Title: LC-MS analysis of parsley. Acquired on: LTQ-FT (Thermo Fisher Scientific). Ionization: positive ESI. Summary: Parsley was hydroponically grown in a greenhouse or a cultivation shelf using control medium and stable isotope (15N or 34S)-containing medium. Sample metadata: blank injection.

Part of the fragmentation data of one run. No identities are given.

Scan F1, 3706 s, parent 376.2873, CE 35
**above 20% of base peak** 217.2236 302.0983 313.2151 340.6866 349.4142 358.1228 359.0204
**5-20%** 112.9683 120.8319 158.9942 194.1845 269.0032 297.0630 318.3594 322.9826 333.2832 334.9573 341.4200

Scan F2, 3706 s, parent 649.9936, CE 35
**above 20% of base peak** 255.1834 377.1707 423.2847 424.6696 470.1824 480.3328 577.0342 608.5085 614.2594 622.3419 631.3741 632.9258
**5-20%** 204.8408 556.0713 561.2309 589.2872 596.3497 603.8969

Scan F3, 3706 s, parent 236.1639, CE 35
**above 20% of base peak** 166.0854
**5-20%** 151.0157
**below 5%** 179.1058 180.1131 218.0686 221.2103

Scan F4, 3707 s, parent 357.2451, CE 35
**above 20% of base peak** 339.2166
**5-20%** 321.2820
**below 5%** 189.1477 197.0726 209.0753 211.1159 227.0557 245.1621 253.0783 269.2115 310.9133 315.9179 340.1205

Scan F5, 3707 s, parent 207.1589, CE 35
**above 20% of base peak** 132.9134 145.0646 151.0479
**5-20%** 88.9031 189.1001 190.9642
**below 5%** 119.0143 146.9664 165.0615 165.9901 179.0294

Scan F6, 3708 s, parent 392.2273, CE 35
**above 20% of base peak** 148.9159 149.8840 166.9116 279.9668
**5-20%** 167.9972 171.1887 301.0471 310.9720 356.7421 374.4081 375.1988
**below 5%** 237.0049 249.1821 279.1166 335.3748 361.8467 364.1838 365.1964

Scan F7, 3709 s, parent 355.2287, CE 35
**above 20% of base peak** 313.8111 337.1404
**5-20%** 319.2470 331.7792
**below 5%** 181.1444 182.9919 187.1768 223.0530 243.2117 267.1992 281.0083 283.2402 285.1839 295.9315 297.2858 301.1827 309.2901 338.0457

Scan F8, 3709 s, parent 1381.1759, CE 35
**above 20% of base peak** 1362.8286

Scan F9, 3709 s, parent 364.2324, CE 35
**above 20% of base peak** 205.1538 346.3062
**5-20%** 111.1291 122.8592 130.8833 156.8669 164.0261 188.1268 232.0767 237.2825 250.2229 265.3199 286.2487 301.0499 326.1153 328.2832 329.1701 347.2486

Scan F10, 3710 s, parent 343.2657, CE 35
**above 20% of base peak** 325.2187
**below 5%** 247.2404 255.0320 297.0464 307.2346

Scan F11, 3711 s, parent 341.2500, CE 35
**above 20% of base peak** 323.1937
**below 5%** 121.0951 123.0359 135.0962 137.0258 157.1257 161.0368 182.9770 205.0946 211.1713 241.2893 247.3119 252.9966 267.1680 281.0646 283.1891 305.2940 324.0587

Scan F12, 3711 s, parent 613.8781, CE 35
**above 20% of base peak** 266.9782 295.2186 298.1489 323.1571 382.2122 383.3053 428.9941 437.8644 495.3571 505.4661 516.3106 541.2162 552.4081 553.3073 555.2880 563.9097 595.3571 596.1381

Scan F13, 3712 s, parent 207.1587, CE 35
**above 20% of base peak** 88.8992 133.0432 145.0653 151.0152
**5-20%** 189.1439
**below 5%** 101.1096 121.0748 122.8597 136.9877 149.1394 161.0381 162.9836 165.0562 165.9560 179.1306 191.0358

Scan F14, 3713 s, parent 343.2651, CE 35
**above 20% of base peak** 325.2139
**below 5%** 269.1927 296.9886 307.2271

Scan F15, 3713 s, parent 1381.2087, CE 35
**above 20% of base peak** 1335.8591

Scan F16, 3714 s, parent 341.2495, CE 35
**above 20% of base peak** 323.2142
**5-20%** 149.1203 247.2231
**below 5%** 122.9416 135.1251 161.1235 163.0725 181.1630 187.0329 197.0770 209.1490 217.1934 253.2194 267.0814 295.3023 297.2173 305.2781 324.0964

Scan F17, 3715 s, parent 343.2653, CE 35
**above 20% of base peak** 325.2238
**below 5%** 247.1459 297.3078 307.2637

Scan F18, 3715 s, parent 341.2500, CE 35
**above 20% of base peak** 323.2227
**5-20%** 247.2499
**below 5%** 107.0426 120.9893 122.9984 134.9606 146.9472 148.8663 160.9511 162.9544 169.0966 173.1294 203.0734 209.0822 283.2515 295.1863 305.0469 324.0925

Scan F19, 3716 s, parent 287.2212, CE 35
**above 20% of base peak** 174.9410 224.8853 255.2126 269.1642
**5-20%** 161.0416 163.1933 169.0326 186.9801 222.9259 226.9473 229.0978 241.0298 245.9857 251.2596 259.0399 273.2173 275.9458 278.6960

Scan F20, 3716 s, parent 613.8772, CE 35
**above 20% of base peak** 321.3802 374.2494 397.4072 406.2958 411.4059 425.4257 439.3785 479.5085 498.4582 511.2311 513.3787 534.5613 549.5284 568.0731 584.3895 590.8737 595.4774 596.5818

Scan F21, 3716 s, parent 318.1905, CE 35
**above 20% of base peak** 283.1219 300.2820 301.1129
**5-20%** 97.0066 169.1446 183.0907 240.8462 277.1666 282.2986 287.0574
**below 5%** 99.1197 123.0602 170.9563 172.1531 244.1712 245.9573 247.1801 272.0986

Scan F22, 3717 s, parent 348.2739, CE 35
**above 20% of base peak** 155.0746 172.8904 212.8515 295.2103 312.9297 330.2838 331.1722
**5-20%** 195.0057 285.1479 306.3587 312.0037
**below 5%** 112.8999 190.0394 263.0563 277.2910 304.0408 307.0686 339.7820

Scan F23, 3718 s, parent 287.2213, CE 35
**above 20% of base peak** 175.0201 229.0678 255.1649 269.1637
**5-20%** 111.1117 124.9389 160.8193 173.0516 186.7750 199.0154 212.9147 215.1586 225.1634 227.1523 237.9165 241.0515 251.0228 270.1791

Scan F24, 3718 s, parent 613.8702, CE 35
**above 20% of base peak** 234.2790 295.1638 323.1717 351.3785 357.1715 392.4623 393.9678 399.2576 413.0453 439.3552 443.9159 483.1112 538.8371 554.2114 558.8764 575.4968 586.3177 596.0096

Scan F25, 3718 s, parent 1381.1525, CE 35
**above 20% of base peak** 1180.3027

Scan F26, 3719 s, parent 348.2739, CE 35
**above 20% of base peak** 173.0004 212.9360 295.1132 312.9554 330.2261 331.0885
**5-20%** 154.9607 194.9686 299.0972 311.8558
**below 5%** 109.0342 110.9695 113.0673 136.8829 182.9375 185.0714 285.1144 287.3243

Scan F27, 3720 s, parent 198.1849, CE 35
**above 20% of base peak** 67.0465 68.8819 71.9582 78.9610 80.9488 82.9905 85.9722 93.0216 94.9359 96.9642 100.0088 106.9778 110.9558 114.0258 120.9729 125.0392 128.1387 180.1197

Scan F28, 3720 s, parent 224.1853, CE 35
**above 20% of base peak** 182.8183 207.0504 207.9768
**5-20%** 200.9367 206.2323
**below 5%** 98.0529 178.1388 179.9798

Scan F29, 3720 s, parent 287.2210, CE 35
**above 20% of base peak** 255.1530 269.1765
**5-20%** 135.1273 171.1270 174.9970 188.9449 199.9914 213.1426 224.9570 231.1666 241.1005 243.1212 250.9404 265.9942 270.1127
**below 5%** 137.1261 215.9991 278.1467

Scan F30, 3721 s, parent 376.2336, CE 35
**above 20% of base peak** 313.0730 327.2516 331.1166 341.2703 356.0443 358.2929 358.9713
**5-20%** 121.0668 122.8846 169.0758 171.0862 283.1686 294.2466 318.3301 332.8010 345.0541 348.3356 361.9075

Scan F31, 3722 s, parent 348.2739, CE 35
**above 20% of base peak** 154.9871 173.0474 212.9557 295.1690 313.0012 330.1143 331.0221
**5-20%** 168.8808 243.1228 254.9819 259.1534 277.2117 285.1188 298.9073 304.0408 316.7341 320.1130 338.9475

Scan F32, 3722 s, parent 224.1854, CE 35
**above 20% of base peak** 182.8997 207.0651 208.0149
**below 5%** 97.8550 165.1267 178.1046 193.1295 200.8104 209.9844

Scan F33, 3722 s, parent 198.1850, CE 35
**above 20% of base peak** 68.9236 81.0464 82.9928 85.9865 92.9985 95.0005 97.0233 99.9622 106.9910 111.0519 114.1031 120.9916 128.0863 135.0849 180.1436
**5-20%** 71.9253 78.9819 125.0992

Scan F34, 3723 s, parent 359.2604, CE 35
**above 20% of base peak** 323.2818 341.3193
**5-20%** 299.0865 313.2819
**below 5%** 160.8774 171.0712 212.9034 226.0536 255.2399 271.1374 282.9925 309.9264 318.0336 321.0201 324.3325 342.2217 345.4087 351.9500

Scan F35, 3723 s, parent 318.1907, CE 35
**above 20% of base peak** 283.0197 300.3128 301.0815
**5-20%** 96.9530 112.9085 154.9416 157.0457 169.1305 214.8287 240.9078 242.9935 255.0869 269.0139 272.9092 276.9101 287.0893 289.8554
**below 5%** 99.0565

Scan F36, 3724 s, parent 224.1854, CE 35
**above 20% of base peak** 182.9170 207.1103 208.0876
**5-20%** 200.9068 206.1275 210.0744
**below 5%** 164.9126 178.0300 188.1069 196.0506 204.1349

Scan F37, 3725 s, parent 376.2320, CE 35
**above 20% of base peak** 124.9353 131.0826 316.3268 327.2124 335.1456 341.2338 358.2946 359.0252
**5-20%** 151.1183 189.8640 206.1369 215.1852 269.3370 287.1313 316.9935 317.6690 338.3373 355.0741

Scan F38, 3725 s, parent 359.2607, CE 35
**above 20% of base peak** 323.0760 341.2726
**5-20%** 301.1320 313.2328 324.0137 342.3704
**below 5%** 109.0772 166.1196 171.1967 197.1475 219.1005 267.2768 287.1540 299.1576 305.2317 335.7079 340.1891 347.3047

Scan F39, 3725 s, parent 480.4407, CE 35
**above 20% of base peak** 235.1358 287.9465 422.1754 434.0608 435.1324 444.9017 462.3253 463.4378
**5-20%** 264.2430 286.7019 323.1516 340.1412 351.3068 380.4244 390.0225 437.1014 454.0650 457.9856

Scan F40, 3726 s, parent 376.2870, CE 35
**above 20% of base peak** 269.1953 327.3386 340.7780 358.2346 358.9757
**5-20%** 121.0289 141.1867 222.9813 298.6737 313.0655 318.2459 334.2618 334.8761 352.7351 357.3094 367.0263
**below 5%** 112.9754 252.0328

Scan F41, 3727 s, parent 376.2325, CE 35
**above 20% of base peak** 327.2662 334.9421 341.2707 358.4405 359.2691
**5-20%** 118.9096 154.8349 182.9661 231.2087 233.2622 249.0345 290.9888 302.2143 313.1294 316.2485 325.1538 331.4036 348.9366

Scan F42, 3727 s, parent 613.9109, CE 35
**above 20% of base peak** 207.1778 326.1083 356.9133 383.4177 431.4875 441.2474 451.1322 456.3248 509.2039 524.3777 525.6207 553.5056 555.4739 577.2525 578.3950 582.7839 594.6793 595.9763

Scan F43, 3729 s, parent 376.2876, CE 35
**above 20% of base peak** 334.6502 340.8511 357.9437 359.0338
**5-20%** 173.1570 193.0934 247.9904 258.8379 269.2591 273.8938 293.0619 298.3503 308.9538 317.1873 335.3370 350.2954
**below 5%** 272.7749 367.2082

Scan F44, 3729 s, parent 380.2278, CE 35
**above 20% of base peak** 362.4281 363.2558
**5-20%** 142.9834 195.1193 232.1065 251.0630 263.8013 277.0203 291.1312 319.3671 320.1642 322.1799 339.1679 361.7934
**below 5%** 185.1210 205.0719 260.1839 335.2010

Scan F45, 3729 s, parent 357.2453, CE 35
**above 20% of base peak** 339.2946
**5-20%** 315.8939 321.3445
**below 5%** 196.9347 202.9967 224.8376 245.0883 253.1916 254.9788 257.2120 263.1624 265.1288 267.1772 268.9221 283.1884 299.2133 310.9663 329.2949

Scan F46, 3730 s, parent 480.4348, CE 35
**above 20% of base peak** 444.8892 450.1673 462.2988
**5-20%** 156.8187 234.9919 237.2447 292.2666 299.3242 308.2288 335.3546 364.9090 388.7265 394.7332 406.9726 434.8209 463.1841 465.7980 470.5486

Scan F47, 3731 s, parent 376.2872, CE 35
**above 20% of base peak** 299.0220 340.9435 358.2665 359.1564
**5-20%** 123.0510 155.1720 169.0314 242.8851 249.0420 293.1883 305.3351 312.8207 316.9448 318.1552 327.0681 330.3063 334.7529 339.8255

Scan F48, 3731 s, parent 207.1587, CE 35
**above 20% of base peak** 89.0251 133.0654 145.0665 150.9809
**5-20%** 189.1559
**below 5%** 100.9273 106.9672 117.0347 118.9475 123.0556 149.1146 160.9604 163.1802 164.9709 166.0135 179.1664 191.0995

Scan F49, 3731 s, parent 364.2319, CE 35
**above 20% of base peak** 320.9529 328.0406 346.3459 347.2147 349.2927
**5-20%** 113.0220 139.0115 171.1951 172.1896 175.2115 241.2776 262.2784 287.3383 292.0450 295.1325 297.2214 322.6855 333.3546

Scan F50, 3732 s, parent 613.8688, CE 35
**above 20% of base peak** 235.1783 323.2107 327.3713 339.3374 355.1052 362.0013 367.4161 463.2440 473.1447 481.3864 483.2612 499.3479 553.4486 555.4645 578.1050 595.1882 596.0355 604.9407

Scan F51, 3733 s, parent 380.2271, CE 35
**above 20% of base peak** 320.2451 322.2988 338.9698 362.3421
**5-20%** 153.0199 239.1136 240.1854 264.0356 274.8603 281.7386 291.2992 292.3426 308.3320 310.1614 334.2831 344.0136 363.3842
**below 5%** 315.7874

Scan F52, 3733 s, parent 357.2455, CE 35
**above 20% of base peak** 339.2919
**5-20%** 321.2975
**below 5%** 111.0998 142.8874 209.0482 217.1234 219.2518 225.1601 239.1470 243.0866 269.1056 271.2333 295.3271 298.2435 303.2373 333.7258 341.9818

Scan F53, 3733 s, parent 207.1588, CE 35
**above 20% of base peak** 133.0390 145.0770 151.0552
**5-20%** 89.0024 189.1438
**below 5%** 95.0470 100.9831 107.0728 118.8990 122.9042 147.0793 148.9354 161.0730 163.1201 164.9752 165.9042 179.1474 190.9053

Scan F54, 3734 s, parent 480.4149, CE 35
**above 20% of base peak** 350.3116 396.8598 421.2044 423.2077 462.3755 463.2744
**5-20%** 218.1688 253.2432 282.2078 333.2625 360.9583 362.8619 390.3766 392.3520 427.2760 427.9732 434.4140 437.2364

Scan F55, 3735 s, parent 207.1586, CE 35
**above 20% of base peak** 88.9383 133.0607 145.0627 151.0023
**5-20%** 189.0579
**below 5%** 100.9780 107.0790 119.0253 123.0145 137.0059 161.1353 163.0190 165.1941 165.9121 179.0701 190.9598 191.9643

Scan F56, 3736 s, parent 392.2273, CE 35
**above 20% of base peak** 148.9204 149.9342 280.0609 374.3830
**5-20%** 122.9969 167.0267 168.0880 260.2666 278.9289 343.1686 357.2176 373.2484 375.2109
**below 5%** 169.0113 192.9524 311.2946 341.1567 356.0903

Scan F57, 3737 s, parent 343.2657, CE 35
**above 20% of base peak** 325.2434
**below 5%** 122.9903 183.1181 249.1186 297.0946 307.3115 326.0305

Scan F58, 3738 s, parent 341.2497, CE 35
**above 20% of base peak** 323.2465
**5-20%** 305.1730
**below 5%** 107.0331 109.0951 120.9301 123.0314 134.9643 147.0291 149.1778 156.9129 161.1084 217.1894 223.2770 241.1364 252.9133 281.1448 300.0532 324.1793

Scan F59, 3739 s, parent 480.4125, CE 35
**above 20% of base peak** 380.3239 462.3364 463.1732
**5-20%** 197.1504 207.0629 210.8151 226.2658 245.1684 267.1786 292.1787 334.0089 371.2544 390.3176 392.4661 417.1330 444.1790 444.8759 455.7989

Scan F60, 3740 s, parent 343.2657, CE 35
**above 20% of base peak** 325.1767
**below 5%** 144.9598 247.3030 253.1615 255.1384 283.0986 297.0366 307.3648 326.0935

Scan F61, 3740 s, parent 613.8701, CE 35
**above 20% of base peak** 306.0801 308.9437 323.3902 337.0995 349.1649 367.3099 385.0598 427.2550 441.4690 473.3519 509.3035 524.1059 553.5302 570.8977 572.0782 595.3192 596.6625 598.9705

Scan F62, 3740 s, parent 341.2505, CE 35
**above 20% of base peak** 323.2423
**5-20%** 305.2551
**below 5%** 109.0354 121.0469 134.9286 149.0633 161.0365 169.0382 172.8475 183.1170 197.1862 205.0868 209.0565 242.7350 247.2681 295.1301 300.2878 306.1358

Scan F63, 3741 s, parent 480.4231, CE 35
**above 20% of base peak** 340.3378 445.0789 462.1617 463.4640
**5-20%** 238.9003 265.9713 267.2969 325.2277 377.3561 415.9731 420.2015 422.4529 434.3549 437.0051 439.1855 462.8241 464.1276 465.2895

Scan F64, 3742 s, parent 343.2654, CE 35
**above 20% of base peak** 325.2069
**below 5%** 210.8351 247.3135 255.2685 297.1921 302.2635 307.2439 326.2196

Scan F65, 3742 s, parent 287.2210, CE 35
**above 20% of base peak** 224.9848 269.2500
**5-20%** 125.1186 174.9447 202.0758 209.0029 213.0882 222.7521 228.9991 255.1979 277.9274
**below 5%** 160.9737 172.9572 177.1908 199.1516 245.2310 268.1212 270.2104

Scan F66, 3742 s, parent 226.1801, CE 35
**above 20% of base peak** 208.0945
**below 5%** 180.1977 198.2419

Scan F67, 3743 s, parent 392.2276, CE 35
**above 20% of base peak** 148.9274 149.9743 279.8380 374.1967
**5-20%** 166.9616 168.0474 278.7935 375.2030
**below 5%** 112.9016 143.0746 211.0423 238.1178 314.2821 328.8689 332.1389 351.0096 357.3855 383.0034

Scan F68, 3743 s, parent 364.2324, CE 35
**above 20% of base peak** 346.1649
**5-20%** 112.9723 123.1041 183.1185 194.2048 231.2770 233.2845 255.9463 266.2835 301.1541 302.1437 307.2296 319.2462 320.2680 323.3863 328.1472 347.0430
**below 5%** 305.0376

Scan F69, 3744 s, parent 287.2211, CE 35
**above 20% of base peak** 174.8723 255.2029 269.1777
**5-20%** 176.0694 188.8783 213.1635 224.9184 227.1107 250.9999 252.3152 259.1667 270.2067
**below 5%** 120.8404 126.9530 140.9458 149.1054 190.8759 229.1747

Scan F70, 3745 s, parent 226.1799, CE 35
**above 20% of base peak** 208.1015
**5-20%** 180.1101
**below 5%** 198.2127

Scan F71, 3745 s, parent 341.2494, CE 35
**above 20% of base peak** 323.1912
**5-20%** 247.2665
**below 5%** 109.1069 120.8362 135.1395 136.9897 147.1037 149.0569 165.1973 183.0556 217.1361 281.2055 285.2907 299.0061 300.0723 305.3369 320.3101 324.2342

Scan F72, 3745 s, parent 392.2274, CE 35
**above 20% of base peak** 148.9438 150.0247 166.8911 279.2992 374.3901
**5-20%** 113.0407 115.0977 159.0528 168.0709 280.1568 289.1895 293.3384 332.2515 349.1970 356.9912 375.2553
**below 5%** 281.1443 345.9897

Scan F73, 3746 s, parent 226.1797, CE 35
**above 20% of base peak** 208.1205
**5-20%** 180.1546
**below 5%** 173.0696 198.1918

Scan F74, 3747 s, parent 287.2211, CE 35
**above 20% of base peak** 174.8988 255.2249 269.0719
**5-20%** 122.9300 162.9446 172.9219 191.1377 213.1826 215.2119 224.9220 229.1138 241.2089 243.1038 265.9532 270.0690
**below 5%** 176.1693 231.2628 251.1151
